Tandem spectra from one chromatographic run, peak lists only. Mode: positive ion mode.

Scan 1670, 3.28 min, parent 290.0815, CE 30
205.9874, 100
246.0195, 23
187.9772, 19
169.0862, 13
145.9667, 9
71.9744, 8
108.9215, 8

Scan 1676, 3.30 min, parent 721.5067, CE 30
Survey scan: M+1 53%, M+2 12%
59.0613, 100
92.1006, 20
92.1056, 18
256.7317, 11
458.8851, 11
285.1739, 10
56.9511, 8
75.9983, 8

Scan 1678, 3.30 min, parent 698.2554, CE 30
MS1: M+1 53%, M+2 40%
239.0953, 100
167.0549, 68
225.0422, 68
92.1032, 45
299.0606, 41
622.2575, 39
484.2392, 39
236.7672, 37
132.0202, 31
54.9239, 29

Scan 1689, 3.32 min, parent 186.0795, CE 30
121.0165, 100
168.1381, 38
121.0249, 31
103.0071, 25

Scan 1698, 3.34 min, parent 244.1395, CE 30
161.0659, 100
119.0190, 100
142.0348, 66
179.0767, 42
137.0295, 38
101.0087, 35
160.0452, 21
101.9503, 18
160.9868, 12
92.1038, 9
161.0425, 7
124.0243, 6
143.0555, 6
119.9607, 6
115.9538, 5
50.9876, 4

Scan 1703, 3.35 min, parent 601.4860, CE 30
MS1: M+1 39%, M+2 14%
229.0024, 100
68.5097, 61
481.7476, 60
105.3946, 60
85.4356, 58
73.1830, 56
141.1903, 55
61.3708, 50
55.4922, 50
59.6058, 49
53.4681, 48

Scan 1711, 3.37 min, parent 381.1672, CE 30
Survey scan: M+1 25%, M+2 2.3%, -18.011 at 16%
381.1660, 100
315.3741, 21
146.2772, 18
274.5907, 18
78.0732, 16
79.5156, 16

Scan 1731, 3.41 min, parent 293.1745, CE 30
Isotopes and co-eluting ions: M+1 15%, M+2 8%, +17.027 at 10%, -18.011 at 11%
293.1736, 100
92.1031, 36
237.1112, 26
209.1169, 19
149.0232, 18

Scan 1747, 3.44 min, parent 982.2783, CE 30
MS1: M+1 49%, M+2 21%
466.8759, 100
218.7840, 91
204.9578, 86
98.0626, 81
489.0862, 81
267.9792, 75

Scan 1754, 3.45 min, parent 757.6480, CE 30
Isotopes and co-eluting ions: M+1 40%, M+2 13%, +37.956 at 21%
59.0612, 100
92.1048, 74
92.0995, 27
283.7809, 22
250.1443, 22
157.8657, 21
163.1273, 21
508.3834, 20

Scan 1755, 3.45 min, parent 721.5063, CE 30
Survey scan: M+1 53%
59.0612, 100
118.9710, 18
80.9094, 16
62.9126, 15
87.0788, 15
64.0026, 13

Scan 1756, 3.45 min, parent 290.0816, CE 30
205.9877, 100
187.9773, 23
248.0335, 12
169.0860, 9
242.2470, 8
230.1038, 7
125.9874, 6

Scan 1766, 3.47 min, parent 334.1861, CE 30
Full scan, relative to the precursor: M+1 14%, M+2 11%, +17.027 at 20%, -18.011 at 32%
97.0653, 100
139.6516, 83
182.3553, 80
115.0028, 74
51.5432, 74
59.4237, 73
57.5045, 73
74.1464, 67

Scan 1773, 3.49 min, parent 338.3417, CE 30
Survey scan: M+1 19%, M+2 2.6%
338.3406, 100
256.2637, 72
97.1014, 45
83.0863, 41
92.1058, 40
114.0917, 35
57.0707, 32
81.0707, 32
92.1009, 29
95.0865, 28
111.1171, 25
71.0863, 25
100.8849, 23
97.9741, 21

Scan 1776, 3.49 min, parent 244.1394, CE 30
119.0190, 100
161.0655, 83
142.0349, 60
179.0761, 42
137.0294, 27
160.0453, 20
101.0086, 17
101.9504, 16
160.9871, 14
184.0818, 10
143.0551, 9
226.1289, 8
81.0930, 7

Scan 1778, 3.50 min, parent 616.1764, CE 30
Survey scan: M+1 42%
92.1043, 100
194.0150, 48
57.0295, 40
86.9455, 38
62.9356, 33

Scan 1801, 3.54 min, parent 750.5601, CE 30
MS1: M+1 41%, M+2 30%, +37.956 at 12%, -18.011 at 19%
88.1128, 100
370.2862, 26
168.9165, 21
92.1069, 19
56.0230, 19

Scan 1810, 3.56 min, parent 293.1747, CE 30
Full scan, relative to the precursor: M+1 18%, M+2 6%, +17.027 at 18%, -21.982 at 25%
293.1736, 100
237.1118, 48
92.1005, 31
263.1938, 28
73.9608, 22
77.0493, 22

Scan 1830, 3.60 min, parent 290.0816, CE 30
205.9875, 100
187.9772, 22
246.0201, 16
92.1016, 10
248.0341, 10
169.0861, 8
127.0755, 4
236.0619, 4
92.1066, 3
123.9618, 3
150.9183, 3

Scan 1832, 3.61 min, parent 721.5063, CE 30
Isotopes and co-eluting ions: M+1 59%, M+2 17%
59.0612, 100
92.1009, 79
92.1064, 50
400.9924, 25
50.9504, 24
89.8699, 22
130.0826, 22

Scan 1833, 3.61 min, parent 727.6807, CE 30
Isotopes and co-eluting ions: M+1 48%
171.0135, 100
92.1033, 88
391.3038, 69
643.5966, 45
155.0195, 36
118.9171, 35
213.9333, 34
228.0698, 32
53.0167, 29

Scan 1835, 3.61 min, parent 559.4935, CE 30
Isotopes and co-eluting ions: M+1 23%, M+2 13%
171.0143, 100
475.3976, 43
454.3792, 35
165.1744, 33
166.9768, 32
96.0182, 26

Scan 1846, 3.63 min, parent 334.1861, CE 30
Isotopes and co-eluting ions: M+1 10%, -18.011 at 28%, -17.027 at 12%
94.2602, 100
55.5344, 84
58.5647, 83
54.5463, 80
60.7767, 79
52.7487, 76

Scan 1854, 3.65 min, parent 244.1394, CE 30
161.0662, 100
119.0192, 97
142.0345, 77
179.0764, 54
101.0087, 24
101.9501, 22
160.0449, 19
137.0292, 17
131.1425, 15

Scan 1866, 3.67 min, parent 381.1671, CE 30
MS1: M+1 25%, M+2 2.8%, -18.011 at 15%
381.1641, 100
362.2155, 23
73.9297, 18
268.0464, 16

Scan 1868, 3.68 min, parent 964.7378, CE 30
314.4966, 100
177.1636, 98
100.0506, 96
147.3458, 87
78.2044, 87
117.5604, 85
119.8938, 83
80.7156, 82
69.7078, 76
68.5068, 69

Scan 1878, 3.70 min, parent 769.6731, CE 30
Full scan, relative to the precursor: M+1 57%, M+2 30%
247.0141, 100
124.0561, 82
270.0422, 70
146.6327, 69
133.5648, 68
231.3521, 65
53.8784, 65
93.1537, 64
98.8156, 62
56.4839, 60
76.7546, 58
55.5960, 57
66.3131, 56

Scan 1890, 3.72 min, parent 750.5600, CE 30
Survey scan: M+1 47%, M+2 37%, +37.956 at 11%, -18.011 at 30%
88.1125, 100
230.1394, 21
548.6901, 21
56.9546, 13

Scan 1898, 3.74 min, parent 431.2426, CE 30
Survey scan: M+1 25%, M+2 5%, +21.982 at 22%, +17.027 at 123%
135.0806, 100
209.1172, 52
161.0956, 32
191.1056, 18
59.0611, 15
166.9625, 11
331.6873, 10
310.6982, 9
119.0726, 9

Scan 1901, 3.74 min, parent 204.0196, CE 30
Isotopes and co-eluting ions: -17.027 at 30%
187.9769, 100
161.0159, 77
100.0048, 76
52.9834, 63

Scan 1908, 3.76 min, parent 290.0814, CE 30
205.9875, 100
187.9769, 26
246.0185, 9
169.0859, 8
248.0361, 5
127.0755, 5
145.9668, 4
92.1014, 4
169.9662, 3
283.8902, 3
185.9987, 3
162.0092, 2
91.9303, 2

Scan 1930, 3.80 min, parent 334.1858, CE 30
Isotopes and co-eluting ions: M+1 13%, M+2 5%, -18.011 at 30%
92.1029, 100
97.0653, 36
225.1005, 28
230.9988, 28
189.8565, 27
111.0822, 27

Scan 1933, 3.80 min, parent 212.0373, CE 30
92.1048, 100
56.0337, 55

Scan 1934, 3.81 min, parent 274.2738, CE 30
274.2733, 100
67.6800, 19
82.1756, 19
222.3022, 18
67.2856, 17
167.4132, 17
119.1638, 17
118.4906, 16
214.8463, 16
89.5138, 15
87.9763, 15
51.2620, 14

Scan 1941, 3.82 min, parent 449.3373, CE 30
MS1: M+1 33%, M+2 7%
59.0612, 100
92.1029, 12
135.0800, 9
210.1191, 9
248.7957, 8
94.0220, 6

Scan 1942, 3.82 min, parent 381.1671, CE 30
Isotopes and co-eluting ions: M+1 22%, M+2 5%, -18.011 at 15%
381.1661, 100
92.1017, 38
143.9717, 21
291.9335, 21
167.8866, 20
66.9844, 19
50.9817, 17

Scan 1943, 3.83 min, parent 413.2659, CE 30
191.1067, 100
92.1002, 63
92.1061, 48
343.9954, 30
309.6716, 30
195.2458, 27
130.0922, 25
55.9010, 25

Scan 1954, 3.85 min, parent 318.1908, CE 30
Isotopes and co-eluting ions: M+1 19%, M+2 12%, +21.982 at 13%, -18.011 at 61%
96.5808, 100
97.1010, 95
221.3709, 90
106.3179, 88
118.7213, 88
153.7246, 84
59.2531, 75
70.8612, 69
63.3840, 67
53.6882, 65
56.9441, 60

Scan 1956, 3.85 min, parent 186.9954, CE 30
104.9925, 100
163.9771, 79
145.9665, 60
81.0705, 32
182.0687, 25
70.8896, 20
50.9430, 19
85.1111, 18

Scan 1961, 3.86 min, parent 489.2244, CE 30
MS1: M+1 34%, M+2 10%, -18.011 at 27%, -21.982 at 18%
489.2229, 100
59.0612, 63
92.1017, 36
193.8607, 28
129.1005, 24

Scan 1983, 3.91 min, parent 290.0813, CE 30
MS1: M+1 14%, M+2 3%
205.9876, 100
187.9767, 23
246.0182, 13
248.0347, 6
169.0855, 6
92.1026, 6
127.0756, 4
145.9660, 3
163.9767, 3
228.0083, 3
172.9899, 3
167.1065, 2
169.9663, 2
233.0696, 2

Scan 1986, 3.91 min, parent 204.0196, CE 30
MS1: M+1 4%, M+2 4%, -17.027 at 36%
92.1035, 100
187.9765, 51
143.9654, 29
120.0197, 28
92.9959, 23

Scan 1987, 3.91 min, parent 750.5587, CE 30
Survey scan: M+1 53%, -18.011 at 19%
88.1126, 100
92.1032, 40
640.9800, 24
421.0835, 22
496.0138, 21
201.9763, 19
282.2197, 19
113.0875, 19

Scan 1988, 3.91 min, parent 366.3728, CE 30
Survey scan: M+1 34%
284.2936, 100
366.3717, 77
92.1026, 54
128.7510, 38
79.5798, 37
266.6885, 36
151.4287, 35
91.6515, 33
69.6048, 32
168.3208, 30

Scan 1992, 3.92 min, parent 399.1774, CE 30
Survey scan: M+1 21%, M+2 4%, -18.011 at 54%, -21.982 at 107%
399.1765, 100
111.0443, 15
59.0611, 9
57.0707, 8

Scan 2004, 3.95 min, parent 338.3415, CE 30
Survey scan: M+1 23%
338.3407, 100
256.2636, 49
83.0860, 34
97.1016, 32
69.0707, 32
92.1045, 28
57.0707, 24
135.1169, 24
114.0916, 23
303.3052, 22
185.8747, 19
85.1017, 17
111.0805, 17
111.1177, 16
98.9132, 16
53.0257, 12

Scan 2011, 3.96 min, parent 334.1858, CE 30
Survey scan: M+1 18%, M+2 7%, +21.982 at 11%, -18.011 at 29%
92.1044, 100
254.8375, 92
97.0651, 91
150.8902, 89
109.0654, 83
130.0689, 78
71.0908, 75

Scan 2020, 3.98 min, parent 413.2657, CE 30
191.1065, 100
135.0799, 55
343.7441, 50
107.0160, 42
81.0923, 42
341.7813, 39
68.0515, 33

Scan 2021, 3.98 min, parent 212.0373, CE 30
146.9743, 100
169.9902, 94
106.2553, 46
187.6140, 38
83.6521, 36
112.4079, 34
54.7818, 32
55.5307, 32
56.1029, 31

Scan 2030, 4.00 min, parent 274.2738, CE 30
274.2730, 100
113.0595, 17
92.1048, 16
164.9855, 16
85.9226, 13

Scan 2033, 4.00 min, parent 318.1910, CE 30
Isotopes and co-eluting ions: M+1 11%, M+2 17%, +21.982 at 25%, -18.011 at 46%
282.6175, 100
282.6469, 67
137.3001, 67
97.6603, 67
137.7219, 66
115.7363, 65
110.3116, 64
83.0223, 64
50.6881, 61
96.8083, 61
73.9548, 59
132.5108, 58
70.2355, 55
50.2592, 51

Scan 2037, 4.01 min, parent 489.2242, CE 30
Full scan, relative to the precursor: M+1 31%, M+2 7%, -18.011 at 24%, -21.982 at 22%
489.2231, 100
59.0612, 80
92.1021, 43
265.8824, 33

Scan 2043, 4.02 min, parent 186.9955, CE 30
104.9925, 100
145.9663, 80
163.9768, 57
127.0752, 31
119.9018, 25
98.9845, 24
139.8347, 20

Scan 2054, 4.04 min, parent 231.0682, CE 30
222.9978, 100
117.9868, 91
171.0654, 90
111.0442, 90
123.9691, 80
116.0665, 77

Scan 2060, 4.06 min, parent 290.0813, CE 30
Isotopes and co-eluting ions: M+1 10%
205.9875, 100
187.9767, 22
246.0184, 9
248.0342, 8
169.0856, 5
145.9660, 5
163.9771, 4
92.1043, 4
169.9673, 4
127.0755, 3

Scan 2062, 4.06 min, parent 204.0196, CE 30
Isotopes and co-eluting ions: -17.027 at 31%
187.9767, 100
162.0431, 95
92.1026, 73

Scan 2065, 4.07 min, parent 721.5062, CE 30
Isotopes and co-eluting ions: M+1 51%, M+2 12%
59.0612, 100
92.1039, 65
135.0804, 61
570.0550, 45
161.9451, 43
137.8392, 42
309.3713, 40

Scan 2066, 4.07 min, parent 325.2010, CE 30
284.2942, 100
204.8012, 10
76.0345, 10
188.0143, 9
129.8607, 9

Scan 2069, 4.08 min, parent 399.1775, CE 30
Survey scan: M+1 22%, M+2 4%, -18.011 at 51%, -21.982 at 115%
399.1764, 100
59.0613, 13
211.9392, 12
104.8597, 11
261.2518, 11
111.9182, 11
92.1025, 10
112.9803, 10
130.9833, 10
75.9168, 10
50.9023, 9
60.0623, 8

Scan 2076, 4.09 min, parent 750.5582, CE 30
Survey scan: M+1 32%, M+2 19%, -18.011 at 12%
88.1125, 100
92.1022, 36
82.0335, 28
355.7095, 25
524.9086, 25
66.9925, 22

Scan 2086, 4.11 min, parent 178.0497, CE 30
92.1020, 100
62.8298, 64
145.6451, 55
60.1117, 51

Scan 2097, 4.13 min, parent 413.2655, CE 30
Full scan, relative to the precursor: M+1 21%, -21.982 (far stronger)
191.1065, 100
92.1051, 36
135.0797, 35
270.3278, 34
413.2635, 31
75.0293, 23

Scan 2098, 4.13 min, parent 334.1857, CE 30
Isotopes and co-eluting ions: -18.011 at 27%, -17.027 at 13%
117.3702, 100
97.0648, 77
55.8077, 71
92.1027, 71
82.3258, 66
69.0037, 60

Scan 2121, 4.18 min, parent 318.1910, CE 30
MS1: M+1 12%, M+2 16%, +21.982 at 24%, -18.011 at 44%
314.0257, 100
213.1418, 93
71.9607, 91
138.8363, 89

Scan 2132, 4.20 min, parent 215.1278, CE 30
123.0807, 100
155.1176, 94
57.0514, 72
69.0722, 70
51.9845, 64

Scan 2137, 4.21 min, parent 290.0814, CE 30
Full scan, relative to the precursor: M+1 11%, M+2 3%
205.9874, 100
187.9767, 23
246.0186, 12
248.0354, 9
169.0853, 8
163.9772, 5
92.1012, 4
169.9669, 3
92.1064, 3
127.0756, 2

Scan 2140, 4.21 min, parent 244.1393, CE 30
119.0191, 100
161.0660, 96
142.0347, 60
179.0766, 50
137.0293, 32
101.0087, 30
160.0454, 18
121.1010, 15
212.1275, 13
141.9654, 12

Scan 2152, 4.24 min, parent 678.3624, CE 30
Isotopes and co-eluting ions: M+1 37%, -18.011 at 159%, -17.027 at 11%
135.0806, 100
92.1025, 88
209.1162, 61
632.7031, 49
539.6043, 48
424.9958, 45
411.9266, 43
372.0527, 41

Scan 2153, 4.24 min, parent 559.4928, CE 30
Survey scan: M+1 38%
171.0134, 100
59.0610, 56
409.6801, 52
162.8631, 43
112.0095, 43
54.0345, 37

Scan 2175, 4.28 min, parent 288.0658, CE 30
205.9875, 100
203.9930, 60
187.9772, 31
246.0193, 17
92.1046, 17
189.8637, 14
167.9185, 13

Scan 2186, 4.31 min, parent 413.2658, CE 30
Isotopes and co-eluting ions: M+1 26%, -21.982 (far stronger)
191.1061, 100
92.1015, 30
59.0609, 25
249.2852, 25

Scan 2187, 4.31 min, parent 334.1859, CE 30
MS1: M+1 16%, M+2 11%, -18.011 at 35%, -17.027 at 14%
259.7349, 100
282.7383, 86
265.9446, 82
265.2755, 80
55.9555, 71

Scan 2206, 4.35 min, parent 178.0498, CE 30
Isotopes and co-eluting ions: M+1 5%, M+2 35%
92.1038, 100
153.9674, 57
118.1226, 40
135.9704, 37
168.2150, 31

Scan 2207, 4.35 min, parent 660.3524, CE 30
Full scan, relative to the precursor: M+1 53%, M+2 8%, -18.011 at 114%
135.0806, 100
92.1022, 67
82.9866, 58
544.5475, 54
126.1602, 49

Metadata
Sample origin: Homo sapiens
Instrument: Thermo Q Exactive Orbitrap
This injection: material: cultured CD34+-derived reticulocytes; extract: MeOH:MeCN:H2O (5:3:2); method: lipidomics, positive mode
Study: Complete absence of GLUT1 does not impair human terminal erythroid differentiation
